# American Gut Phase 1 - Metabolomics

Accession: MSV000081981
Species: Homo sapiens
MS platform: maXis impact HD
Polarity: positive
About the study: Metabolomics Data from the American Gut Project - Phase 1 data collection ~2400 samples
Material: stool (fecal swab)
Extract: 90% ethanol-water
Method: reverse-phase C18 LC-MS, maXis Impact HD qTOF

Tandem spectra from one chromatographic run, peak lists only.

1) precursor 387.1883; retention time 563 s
strong (>30%): 385.2805 385.2502 339.3478
medium (5-30%): 384.7131 384.0515 372.2380 341.1862 324.7986 295.1820 256.1753 184.8615 162.9035 125.9925 95.0835

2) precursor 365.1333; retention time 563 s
strong (>30%): 365.1347
medium (5-30%): 363.2739 363.1738 334.3362 288.1952 186.0684 171.1266 133.0731

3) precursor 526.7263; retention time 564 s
strong (>30%): 190.9012
medium (5-30%): 524.8287 524.3313 509.4067 466.2608 447.2141 415.2284 405.2776 403.2827 401.8441 390.1174 359.2169 347.7726 345.1960 314.8728 216.9317 192.9046 191.8975 188.9046 187.1230 146.9177
weak (<5%): 523.6058 510.3476 509.3651 206.9146

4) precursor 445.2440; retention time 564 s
strong (>30%): 445.2406 443.3370
medium (5-30%): 443.4417 431.1201 399.2342 342.1947 262.1532 215.0920 133.0992 107.9699
weak (<5%): 442.4591 362.0207 353.2308 323.0606 284.8092 205.1015 85.0989

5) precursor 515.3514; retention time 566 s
strong (>30%): 515.3575
medium (5-30%): 512.5117 498.2349 434.2973 419.5063 390.7526 388.7725 290.8239 190.9054 168.9192
weak (<5%): 513.4323 513.3326 513.2010 512.4543 512.3626 491.8024 472.9919 443.0495 427.2068 391.7413 374.1098 355.8196 308.1490 299.0555 286.8446 283.2722 262.8342 256.2590 205.1190 186.9241 185.9487 184.8810 180.8712 146.1072 138.0900 133.0856

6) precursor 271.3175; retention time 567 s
strong (>30%): 271.3176 215.0511
medium (5-30%): 269.1930 268.7462 254.2233 230.8922 189.1135 113.1310 110.1024 85.0982

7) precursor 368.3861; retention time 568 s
strong (>30%): 368.3905
medium (5-30%): 366.1455 349.3480 285.0063 276.0353 264.2794 252.1899 183.1372 175.0283 161.0596 137.0507 102.0945

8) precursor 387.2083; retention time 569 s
strong (>30%): 385.2551
medium (5-30%): 383.8371 342.1924 341.1903 339.3400 327.0095 286.3094 153.1500 138.1254 97.0621 93.0306 85.0962

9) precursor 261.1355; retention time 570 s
strong (>30%): 217.0186 190.0909 175.1051 138.1021

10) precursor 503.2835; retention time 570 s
strong (>30%): 503.2825
medium (5-30%): 501.3791 501.3310 458.2777 358.9746 249.2582 194.9075 184.8933 170.0584 127.1131 117.0864 88.0495
weak (<5%): 501.4582 500.1011 437.1896 336.0797 285.8156 284.8134 244.0785 243.1373 175.0942 156.0736

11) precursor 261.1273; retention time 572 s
strong (>30%): 261.1308
medium (5-30%): 217.0673 121.0600

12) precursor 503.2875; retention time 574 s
strong (>30%): 503.2804
medium (5-30%): 501.3581 500.4054 460.0236 459.2789 458.2816 458.2410 457.2738 445.3692 412.2674 399.2292 358.1891 336.9957 333.1613 325.1868 265.1779 250.8567 239.9997 220.1235 193.9740 168.0775 165.1143 80.9473
weak (<5%): 501.2639 461.0057 443.3346 285.7957 183.9406 176.0337 136.0388

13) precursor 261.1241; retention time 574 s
strong (>30%): 243.0521 219.1399 217.1205

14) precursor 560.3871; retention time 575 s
strong (>30%): 560.3802 190.9005
medium (5-30%): 558.4094 558.3739 557.3370 543.2988 531.2812 516.8198 498.9013 468.8472 467.3292 464.4008 457.2756 424.2975 394.9469 355.1249 351.8036 351.1194 348.7764 344.7655 313.2949 299.3113 293.1300 240.9905 233.1725 227.9572 224.0510 203.1320 184.8819 182.8697 171.1317 159.1359 146.1091 118.0907 103.0748 90.9750

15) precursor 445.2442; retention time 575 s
strong (>30%): 445.2416 443.3330
medium (5-30%): 443.3921 442.2324 434.8264 429.1219 399.2397 252.9509 252.1860 205.1033 181.1228 179.0692 170.1537 149.0160 107.9670 80.9470
weak (<5%): 402.0014 358.1877 354.2327 351.2646 326.8627 272.0643 238.9902 89.0583

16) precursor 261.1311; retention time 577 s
strong (>30%): 261.1297
medium (5-30%): 227.1615 218.0597

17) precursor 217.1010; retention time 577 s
strong (>30%): 217.1028
medium (5-30%): 215.1390 150.1376 135.0898

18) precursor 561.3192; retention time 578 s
strong (>30%): 561.3243 559.5192 559.3821
medium (5-30%): 559.1246 558.3428 515.3240 503.1070 501.8469 327.3352 310.3118 282.2768 197.1168 190.8989 180.9035 123.0832
weak (<5%): 559.0209 557.9469 527.3129 523.9629 514.7920 490.9753 457.2774 423.2920 400.7910 397.0118 394.2249 345.7674 309.3166 301.1416 287.1865 280.9690 228.0239 183.0599 90.9757 89.0484

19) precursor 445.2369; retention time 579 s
strong (>30%): 445.2401 443.3229 443.2968
medium (5-30%): 399.2342 323.2321 279.1115 248.1605 120.0058 107.9698
weak (<5%): 383.3240 380.2516 360.0035 323.1409 305.9421 293.1228 277.0426 226.1689 206.8672 131.0863 85.0994

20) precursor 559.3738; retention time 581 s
strong (>30%): 559.3808
medium (5-30%): 557.3326 556.5362 556.3748 556.3182 555.7558 554.8205 540.9752 515.3040 481.3000 433.7504 348.7825 344.7706 323.0575 284.7907 278.0898 274.2854 264.9723 255.1578 217.1102 184.1030 109.0957 80.9460
weak (<5%): 543.3424 529.0673 509.4031 497.4089 357.0638 337.2278 282.2780

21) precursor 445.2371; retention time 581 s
strong (>30%): 445.2412
medium (5-30%): 443.3388 443.2892 427.2274 400.2265 399.2401 341.1952 308.2951 279.0011 260.9689 216.9198 152.9277
weak (<5%): 421.1495 316.8510 274.9286 180.1242

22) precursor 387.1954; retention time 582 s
strong (>30%): 387.2003
medium (5-30%): 385.2945 385.2591 385.2260 341.1888 261.1495
weak (<5%): 385.3406 342.1923 322.3174 295.1832 276.1508 220.9567 214.1861 211.1246 175.0923

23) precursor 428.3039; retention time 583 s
strong (>30%): 426.3011 386.9853 386.0619 381.1533 375.2496 337.3353 310.3073 286.9848 259.8759 220.9818 197.1113 195.1157 153.1580 150.0967 90.9715

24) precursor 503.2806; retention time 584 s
strong (>30%): 503.2845
medium (5-30%): 501.3255 501.1624 457.2783 286.8129 277.1749
weak (<5%): 501.0708 500.8145 500.2805 487.2988 466.9936 464.9715 461.8195 456.1378 442.9761 441.1319 437.2235 436.9840 399.2460 399.2184 390.9134 339.1532 337.2127 333.2000 332.9816 275.1849 268.9701 241.0907 237.0745 231.9912 175.1341 173.0411 167.9054 165.9234 107.9669 80.9466

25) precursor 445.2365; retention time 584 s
strong (>30%): 445.2407
medium (5-30%): 443.3371 443.2993 399.2359 250.1852 107.9646
weak (<5%): 250.9382 216.9158 86.0593

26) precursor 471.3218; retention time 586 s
strong (>30%): 471.3284
weak (<5%): 469.4071 469.3766 469.3099 469.1495 468.7961 468.3411 468.2518 466.3403 425.9923 424.9884 386.8609 355.2842 340.9608 301.1162 298.9103 284.8119 282.8168 215.0584 135.0023 134.0879 133.0849 127.1073 101.0699 98.9736 80.9470

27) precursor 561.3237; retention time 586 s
strong (>30%): 561.3261 559.3824
medium (5-30%): 559.5137 559.3032 559.2147 543.4008 395.2255 310.3101
weak (<5%): 559.2638 558.2816 557.2009 521.8968 515.3120 514.8735 513.3817 491.0138 489.3116 428.9453 425.0230 394.1268 393.2339 390.9240 389.1110 344.7714 337.1828 331.0038 327.3081 312.2893 299.3082 282.2718 232.9938 191.9425 187.1503 186.9021 185.1139 89.0563

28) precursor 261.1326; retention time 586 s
strong (>30%): 261.1309
medium (5-30%): 90.9752
weak (<5%): 215.0914 190.0873 146.1014

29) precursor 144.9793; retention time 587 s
strong (>30%): 121.9649
medium (5-30%): 144.9813 131.9573
weak (<5%): 123.9581 122.9709 86.0981

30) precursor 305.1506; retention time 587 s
strong (>30%): 303.1991 303.1468 303.1117 245.0897 140.9034

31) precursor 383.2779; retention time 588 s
strong (>30%): 383.2742
medium (5-30%): 365.2242 340.3599 338.3546 331.8586 245.1305 203.1213 195.0680 173.0746 163.9979 156.1844 148.9758 80.9460
weak (<5%): 381.3892 381.3217 365.1857 325.2089 321.1991 232.2179 227.0610 216.9207 213.1112 165.0921 109.0982

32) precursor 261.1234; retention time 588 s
strong (>30%): 261.1265
medium (5-30%): 259.2780 232.0330 203.1365 189.0873

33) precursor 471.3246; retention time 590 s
strong (>30%): 471.3306
medium (5-30%): 469.3833 423.3726 306.8345 304.9137 245.1318 238.7301 179.1205 171.1362 168.0648 113.0947 96.9217
weak (<5%): 469.3019 469.2618 468.2621 450.0078 423.3125 354.2721 301.8933 227.0573 118.9613 83.0842 80.9460

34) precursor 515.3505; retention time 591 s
strong (>30%): 515.3571
medium (5-30%): 513.5129 513.3764 513.2719 512.5093 469.5373 469.3100 256.2859 184.8880
weak (<5%): 512.4596 499.3231 498.0923 497.3948 474.9939 470.3189 450.2720 444.9672 442.7680 355.1747 312.3019 284.2690 259.2037 256.2644 229.1034 229.0756 181.9542 133.0865 80.9450

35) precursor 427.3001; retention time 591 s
strong (>30%): 427.2979 90.9762
medium (5-30%): 425.2094 386.9779 381.1591 379.3197 365.2107 338.2258 337.0511 315.2906 284.8071 268.8192 258.8923 256.2836 233.0786 190.8883 176.0358 147.9095 107.9650 101.0592 96.0881
weak (<5%): 291.1947 181.0839 117.0867

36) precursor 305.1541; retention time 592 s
strong (>30%): 305.1559
medium (5-30%): 251.1273 113.0586 80.9469
weak (<5%): 261.1071

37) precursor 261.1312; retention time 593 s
strong (>30%): 261.1279
medium (5-30%): 90.9843
weak (<5%): 244.1551 231.0257 228.8946 204.0603

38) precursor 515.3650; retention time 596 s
strong (>30%): 512.5018 500.9949 478.0150 469.3176 428.9519 287.9975 252.1845 80.9492
medium (5-30%): 513.4102 495.3892 475.0190 421.8349 419.2444 387.2098 373.0117 333.2121 316.8450 315.1304 313.3097 290.0359 284.8122 256.2723 229.0991 226.7709 211.1666 202.9945 201.0515 176.0302 89.0580

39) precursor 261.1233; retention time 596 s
strong (>30%): 203.1095 181.1019 175.0588 90.9755

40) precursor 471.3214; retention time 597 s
strong (>30%): 471.3278
medium (5-30%): 469.3184 118.0964 87.0456
weak (<5%): 468.5360 453.3380 452.9870 422.8940 401.9674 345.2373 312.2715 261.1340 233.0446 132.9867 128.9510 121.0954 90.9711
